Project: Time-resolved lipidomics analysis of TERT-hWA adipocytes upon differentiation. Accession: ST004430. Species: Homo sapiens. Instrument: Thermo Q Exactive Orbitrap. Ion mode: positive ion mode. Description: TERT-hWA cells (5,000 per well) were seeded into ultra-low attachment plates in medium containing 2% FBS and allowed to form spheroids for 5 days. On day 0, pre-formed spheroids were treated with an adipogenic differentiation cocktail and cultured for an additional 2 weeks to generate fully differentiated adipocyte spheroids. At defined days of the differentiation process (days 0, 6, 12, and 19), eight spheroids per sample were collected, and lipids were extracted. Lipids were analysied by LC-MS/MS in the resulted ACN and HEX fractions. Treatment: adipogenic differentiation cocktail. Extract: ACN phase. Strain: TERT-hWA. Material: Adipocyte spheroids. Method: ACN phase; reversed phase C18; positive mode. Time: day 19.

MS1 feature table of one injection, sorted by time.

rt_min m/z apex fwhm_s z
1.58 382.2593 9.5e4 11 -
1.58 271.1906 5.5e4 14 -
1.58 286.2745 3.8e4 54 -
1.58 255.1784 2.4e4 11 -
1.62 358.3430 1.6e5 8 -
1.62 307.1885 1.4e5 11 -
1.62 265.2166 9.5e4 16 -
1.62 330.2642 6.6e4 43 -
1.62 310.2743 6.1e4 11 -
1.62 378.3220 5.9e4 11 -
1.62 284.8381 1.9e4 24 -
1.67 752.5164 1.5e5 8 -
1.67 369.3478 1.3e5 8 -
1.67 251.2008 1.1e5 11 -
1.67 294.2430 1.0e5 11 -
1.67 477.0970 9.5e4 14 -
1.67 278.8937 7.5e4 115 -
1.67 380.2233 6.5e4 14 -
1.67 417.1032 3.7e4 11 -
1.67 261.2217 3.7e4 56 -
1.67 277.1626 3.3e4 11 -
1.67 364.3061 3.1e4 64 -
1.67 315.2726 2.2e4 24 -
1.67 368.8716 1.7e4 19 -
1.71 372.2749 1.2e5 11 -
1.71 425.1352 9.6e4 14 -
1.71 415.1064 9.2e4 14 -
1.71 288.2537 8.7e4 11 -
1.71 403.2997 6.9e4 11 -
1.71 499.0794 6.2e4 14 -
1.71 412.3064 5.6e4 11 -
1.71 493.1228 5.4e4 14 -
1.71 416.3379 2.5e4 24 -
1.71 266.1967 2.1e4 40 -
1.76 343.2593 9.9e4 11 -
1.76 529.3832 9.0e4 8 -
1.76 294.2642 7.9e4 11 -
1.76 368.3166 6.2e4 19 -
1.76 616.4641 5.9e4 11 -
1.76 314.3057 4.5e4 19 -
1.81 507.3699 1.2e5 11 -
1.81 489.3595 1.0e5 13 -
1.81 572.4379 6.5e4 11 -
1.81 334.2744 3.9e4 43 -
1.81 294.8786 3.2e4 131 -
1.81 426.3067 3.0e4 13 -
1.85 485.3566 1.9e5 11 -
1.85 368.2926 1.4e5 8 -
1.85 504.3208 1.4e5 8 -
1.85 548.3473 1.3e5 8 -
1.85 324.2535 1.3e5 11 -
1.85 289.2164 7.0e4 51 -
1.85 300.8224 2.6e4 91 -
1.85 420.8248 2.5e4 24 -
1.85 285.1312 2.4e4 13 -
1.85 283.8904 2.3e4 27 -
1.85 394.2963 2.3e4 30 -
1.89 864.6266 1.1e5 11 -
1.89 265.1440 9.2e4 13 -
1.89 528.4115 8.6e4 11 -
1.89 352.2486 7.2e4 13 -
1.89 362.8535 5.0e4 238 -
1.89 346.8806 4.6e4 125 -
1.89 366.2643 4.5e4 32 -
1.89 746.5270 3.7e4 13 -
1.89 446.8267 3.2e4 157 -
1.89 271.2058 3.2e4 48 -
1.89 273.2213 2.9e4 32 -
1.89 273.8615 2.4e4 54 -
1.89 252.1811 2.4e4 24 -
1.89 291.1782 2.3e4 13 -
1.89 381.3408 2.2e4 27 -
1.89 356.3527 2.1e4 27 -
1.89 550.8440 2.1e4 21 -
1.89 269.1938 2.0e4 13 -
1.89 476.7692 1.9e4 16 -
1.94 820.6004 1.6e5 13 1
1.94 484.3852 9.0e4 13 -
1.94 318.3008 8.5e4 8 -
1.94 399.1786 6.8e4 16 -
1.94 702.5009 5.4e4 11 -
1.94 276.2174 4.2e4 24 -
1.94 322.2734 2.7e4 21 -
1.94 488.7988 2.0e4 53 -
1.94 426.8017 2.0e4 34 -
1.98 318.2432 1.5e5 13 -
1.98 320.2586 1.0e5 16 -
1.98 440.3591 1.0e5 13 -
1.98 658.4749 8.0e4 11 -
1.98 280.0971 2.3e4 46 -
1.98 261.1102 2.0e4 13 -
2.03 614.4484 1.1e5 11 -
2.03 400.3066 9.3e4 11 -
2.03 290.1349 2.0e4 93 -
2.03 286.9586 2.0e4 21 -
2.03 514.8149 1.7e4 19 -
2.07 570.4226 1.5e5 11 -
2.07 275.2375 1.5e5 11 -
2.07 338.3058 1.2e5 8 -
2.07 396.3327 8.7e4 13 -
2.07 331.2263 8.0e4 16 -
2.07 372.3112 5.1e4 32 -
2.11 426.3222 1.5e5 11 -
2.11 352.3063 1.4e5 16 -
2.11 398.2908 1.1e5 11 -
2.11 766.5323 9.0e4 8 -
2.11 271.2271 3.8e4 61 -
2.11 335.2793 3.1e4 32 -
2.11 386.3269 2.3e4 21 -
2.11 398.3269 2.1e4 11 -
2.16 722.5061 1.6e5 13 1
2.16 305.2690 1.2e5 19 -
2.16 439.1510 8.1e4 16 -
2.16 491.1129 6.6e4 16 -
2.16 507.1387 5.5e4 13 -
2.16 429.1222 5.2e4 16 -
2.16 340.2849 4.3e4 70 -
2.16 394.2392 4.2e4 13 -
2.16 513.0954 4.2e4 13 -
2.16 558.4034 4.1e4 24 -
2.16 497.1097 3.3e4 11 -
2.16 575.1260 2.6e4 11 -
2.20 390.2856 1.3e5 16 -
2.20 401.2328 1.2e5 8 -
2.20 418.2592 1.1e5 8 -
2.20 383.2221 1.0e5 8 -
2.20 262.8883 1.0e5 219 -
2.20 367.2096 8.2e4 13 -
2.20 536.3907 3.9e4 24 -
2.25 389.1123 1.8e5 8 -
2.25 329.2113 1.6e5 11 -
2.25 368.2801 7.2e4 16 -
2.25 362.2540 6.6e4 13 -
2.25 568.3409 6.1e4 11 -
2.25 253.2163 5.9e4 21 -
2.25 466.3747 5.2e4 11 -
2.25 340.2486 5.1e4 13 -
2.25 414.8685 4.5e4 117 -
2.25 298.2745 3.9e4 24 -
2.25 293.1739 3.7e4 42 -
2.25 311.1793 2.9e4 24 -
2.25 374.3270 2.8e4 77 -
2.25 436.7978 2.4e4 112 -
2.25 481.3573 2.2e4 104 -
2.29 264.2537 1.7e5 16 -
2.29 374.2694 1.6e5 11 -
2.29 258.2795 1.5e5 16 -
2.29 261.2428 1.3e5 16 -
2.29 422.3483 1.3e5 13 -
2.29 304.8947 1.3e5 273 -
2.29 269.2092 1.2e5 16 -
2.29 278.2694 8.5e4 19 -
2.29 342.3007 7.8e4 112 -
2.29 492.3646 4.9e4 35 -
2.29 310.8511 3.5e4 168 -
2.29 307.3039 3.1e4 16 -
2.29 580.4167 2.8e4 32 -
2.29 291.2317 2.5e4 40 -
2.29 392.2655 1.8e4 13 -
2.29 326.2542 1.7e4 24 -
2.29 294.1702 1.7e4 24 -
2.34 376.2851 1.4e5 16 -
2.34 474.2598 8.5e4 8 -
2.34 313.2161 5.6e4 11 -
2.34 470.3512 5.1e4 37 -
2.34 542.4268 4.4e4 11 -
2.34 378.8387 4.2e4 173 -
2.34 514.3774 4.0e4 35 2
2.34 448.3386 3.7e4 40 -
2.34 318.1664 2.9e4 157 -
2.34 310.2230 2.5e4 117 -
2.34 283.1756 2.1e4 42 -
2.38 573.3046 1.5e5 11 -
2.38 378.3220 1.4e5 13 -
2.38 808.5428 9.0e4 11 -
2.38 480.3541 8.3e4 144 -
2.38 350.2905 6.9e4 13 -
2.38 328.2850 4.7e4 88 -
2.38 283.2261 4.6e4 53 -
2.38 498.4010 4.4e4 19 -
2.38 420.2602 4.2e4 19 -
2.38 258.2432 3.4e4 16 -
2.38 420.8121 2.4e4 109 -
2.38 536.8930 2.3e4 19 -
2.38 388.3428 2.2e4 51 -
2.38 350.2542 2.0e4 85 -
2.38 308.2072 1.7e4 24 -
2.42 544.3412 1.1e5 16 -
2.42 485.3570 1.1e5 11 -
2.42 764.5167 9.8e4 11 -
2.42 382.8376 2.6e4 96 -
2.42 834.6160 2.4e4 19 -
2.42 492.8664 2.2e4 19 -
2.42 629.3704 2.0e4 24 -
2.47 463.3434 1.3e5 11 -
2.47 288.9223 1.2e5 267 -
2.47 720.4902 9.0e4 11 -
2.47 530.4059 7.4e4 11 -
2.47 429.3193 6.6e4 11 -
2.47 294.8661 6.5e4 232 -
2.47 323.2203 4.4e4 13 -
2.47 454.3749 4.0e4 27 -
2.47 394.2964 3.5e4 11 -
2.47 334.2954 3.3e4 48 -
2.47 560.8729 3.0e4 170 -
2.47 266.1967 1.9e4 27 -
2.51 441.3309 1.6e5 11 -
2.51 502.2939 1.3e5 13 -
2.51 418.2957 7.6e4 8 -
2.51 584.4380 6.6e4 11 -
2.51 360.2384 2.4e4 104 -
2.51 272.9449 2.0e4 19 -
2.56 419.3170 1.4e5 11 -
2.56 520.3410 1.3e5 21 -
2.56 570.3566 9.4e4 13 -
2.56 412.3064 4.0e4 19 -
2.56 309.2042 3.8e4 72 -
2.56 410.3485 3.8e4 29 -
2.56 790.5894 3.1e4 37 -
2.56 470.8530 3.0e4 27 -
2.56 324.2900 2.7e4 21 -
2.56 293.2479 2.6e4 32 -
2.56 368.8100 2.4e4 101 -
2.56 280.2486 2.0e4 35 -
2.60 776.5741 1.9e5 16 -
2.60 540.4119 9.4e4 13 -
2.60 356.3891 5.6e4 32 -
2.60 340.2488 5.6e4 13 -
2.60 336.2906 5.6e4 19 -
2.60 362.8662 4.4e4 203 -
2.60 524.2993 4.0e4 11 -
2.60 273.2250 3.9e4 13 -
2.60 323.1906 2.2e4 40 -
2.65 385.1787 9.1e4 19 -
2.65 368.3164 3.5e4 13 -
2.65 366.3220 3.2e4 37 -
2.65 430.8544 2.3e4 80 -
2.65 340.7937 2.2e4 48 -
2.65 306.2644 2.1e4 16 -
2.65 408.2588 1.9e4 11 -
2.69 496.3852 1.3e5 11 -
2.69 504.3067 7.6e4 13 -
2.69 375.2511 6.3e4 11 -
2.69 453.1668 4.2e4 13 -
2.69 478.2929 3.1e4 13 -
2.69 505.1286 2.7e4 13 -
2.69 307.1904 2.2e4 11 -
2.69 390.3000 2.2e4 16 -
2.69 298.2455 2.1e4 13 -
2.73 326.2694 1.8e5 13 -
2.73 331.2246 1.7e5 13 -
2.73 389.2655 1.0e5 11 -
2.73 352.2484 5.5e4 16 -
2.73 521.3446 3.2e4 19 -
2.73 560.4165 2.6e4 11 -
2.73 276.2619 2.3e4 16 -
2.73 457.2781 2.3e4 48 -
2.73 392.2655 2.1e4 32 -
2.73 267.2321 1.8e4 16 -
2.78 306.8521 1.1e5 291 -
2.78 702.5374 6.3e4 64 -
2.78 298.3473 5.1e4 147 -
2.78 746.5633 4.0e4 80 -
2.78 482.8562 3.4e4 195 -
2.78 301.9007 2.0e4 27 -
2.82 452.3586 1.4e5 13 -
2.82 372.8823 8.8e4 270 -
2.82 415.1867 6.4e4 500 -
2.82 515.3847 6.0e4 11 -
2.82 516.3894 5.0e4 13 -
2.82 285.2428 3.0e4 58 -
2.82 376.2336 2.2e4 50 -
2.82 287.2005 1.9e4 16 -
2.87 452.3378 1.1e5 149 -
2.87 508.3415 6.7e4 16 -
2.87 430.8412 5.7e4 221 -
2.87 472.3643 4.0e4 19 -
2.87 391.1078 2.0e4 24 -
2.87 294.1703 1.7e4 29 -
2.91 408.3326 1.6e5 13 -
2.91 424.8977 6.2e4 385 -
2.91 466.3301 5.5e4 21 -
2.91 546.3568 5.4e4 16 -
2.91 344.3163 5.4e4 75 -
2.91 418.3534 5.3e4 11 -
2.91 395.2774 4.0e4 11 -
2.91 436.3639 3.5e4 64 -
2.91 442.8278 3.3e4 82 -
2.91 285.0639 3.1e4 203 -
2.91 462.1474 2.8e4 98 -
2.91 311.1469 2.3e4 42 -
2.91 360.2090 2.1e4 19 -
2.91 457.2339 1.9e4 16 -
2.91 306.1915 1.8e4 21 -
2.96 343.2272 1.1e5 8 -
2.96 378.3007 6.8e4 13 -
2.96 315.2322 4.4e4 11 -
2.96 380.1990 3.9e4 67 -
2.96 385.1543 3.8e4 115 -
2.96 428.3378 2.9e4 16 -
2.96 321.2410 2.5e4 19 -
3.00 388.2700 8.9e4 8 -
3.00 374.8395 4.8e4 331 -
3.00 394.3175 4.5e4 11 -
3.00 259.2058 4.1e4 200 -
3.00 422.3481 3.6e4 37 -
3.00 486.7983 2.8e4 104 -
3.00 390.2494 2.3e4 115 -
3.00 708.8212 2.2e4 32 -
3.04 284.8702 1.1e5 270 -
3.04 400.3427 3.4e4 11 -
3.04 432.7988 3.0e4 211 -
3.04 496.8271 2.5e4 48 -
3.04 500.7866 2.4e4 61 -
3.04 385.8735 2.2e4 27 -
3.04 261.2217 2.0e4 24 -
3.04 766.7801 2.0e4 16 -
3.09 364.3060 1.8e5 13 2
3.09 399.3587 1.0e5 11 -
3.09 392.3372 5.8e4 166 -
3.09 659.5143 3.6e4 91 -
3.09 375.0670 2.8e4 157 -
3.09 770.8522 2.4e4 21 -
3.09 350.2686 2.1e4 34 -
3.09 404.2650 2.0e4 24 -
3.13 453.3414 3.7e4 120 -
3.13 418.8101 3.2e4 120 -
3.13 400.1681 2.6e4 32 -
3.13 261.1103 2.5e4 37 -
3.13 750.7944 2.2e4 34 -
3.13 363.9305 2.0e4 13 -
3.13 308.2072 2.0e4 37 -
3.18 418.2592 8.7e4 11 -
3.18 401.2327 6.0e4 11 -
3.18 366.2642 3.0e4 24 -
3.18 451.3256 2.9e4 107 -
3.18 342.3371 2.6e4 29 -
3.18 620.7766 2.4e4 58 -
3.18 634.8021 2.3e4 48 -
3.18 251.1280 2.2e4 50 -
3.18 375.8446 2.0e4 24 -
3.18 387.1556 1.8e4 29 -
3.22 571.4620 7.7e4 128 -
3.22 560.4166 7.4e4 11 -
3.22 615.4880 5.3e4 157 -
3.22 394.2961 3.8e4 19 -
3.22 258.1704 2.8e4 130 -
3.22 629.3704 2.2e4 16 -
3.22 264.9287 2.1e4 24 -
3.26 329.2452 1.4e5 8 -
3.26 376.3188 9.9e4 19 -
3.26 289.2528 6.1e4 13 -
3.26 360.3628 5.5e4 13 -
3.26 336.2903 3.2e4 24 -
3.31 399.3949 1.2e5 13 -
3.31 586.3104 8.8e4 16 -
3.31 320.2797 8.4e4 11 -
3.31 336.3262 8.1e4 16 -
3.31 348.3112 7.3e4 16 -
3.31 335.3352 7.2e4 69 -
3.35 516.3910 9.8e4 13 -
3.35 450.3220 9.0e4 155 -
3.35 422.2907 7.7e4 157 -
3.35 496.3104 5.3e4 11 -
3.35 358.2954 3.6e4 24 -
3.35 273.1389 2.8e4 80 -
3.40 550.3760 1.5e5 14 -
3.40 567.3560 1.2e5 14 -
3.40 527.3871 9.8e4 14 -
3.40 687.3573 9.5e4 14 -
3.40 432.3694 7.7e4 19 -
3.40 609.3405 7.4e4 14 -
3.40 755.3435 7.2e4 14 -
3.40 409.2931 5.4e4 16 -
3.40 671.3310 5.1e4 14 -
3.40 649.3485 4.9e4 11 -
3.40 555.3973 4.8e4 21 -
3.40 273.2213 4.0e4 40 -
3.40 251.2007 2.6e4 40 -
3.44 333.3002 1.5e5 67 -
3.44 356.3162 5.4e4 29 -
3.44 295.9570 3.6e4 136 -
3.44 262.2533 3.1e4 235 -
3.44 430.2656 2.7e4 69 -
3.44 326.2542 2.3e4 51 -
3.44 321.2062 2.3e4 21 -
3.49 509.3352 1.8e5 11 -
3.49 486.3463 1.4e5 11 -
3.49 466.4110 5.3e4 141 -
3.49 364.1757 2.2e4 30 -
3.49 391.1073 2.1e4 19 -
3.49 318.2430 2.0e4 29 -
3.53 420.3328 1.6e5 11 -
3.53 311.2561 1.2e5 77 -
3.53 472.3638 9.9e4 13 -
3.53 401.2687 5.7e4 13 -
3.53 448.3639 5.1e4 11 -
3.53 418.3168 4.9e4 13 -
3.53 636.4241 4.7e4 21 -
3.53 272.9448 2.3e4 61 -
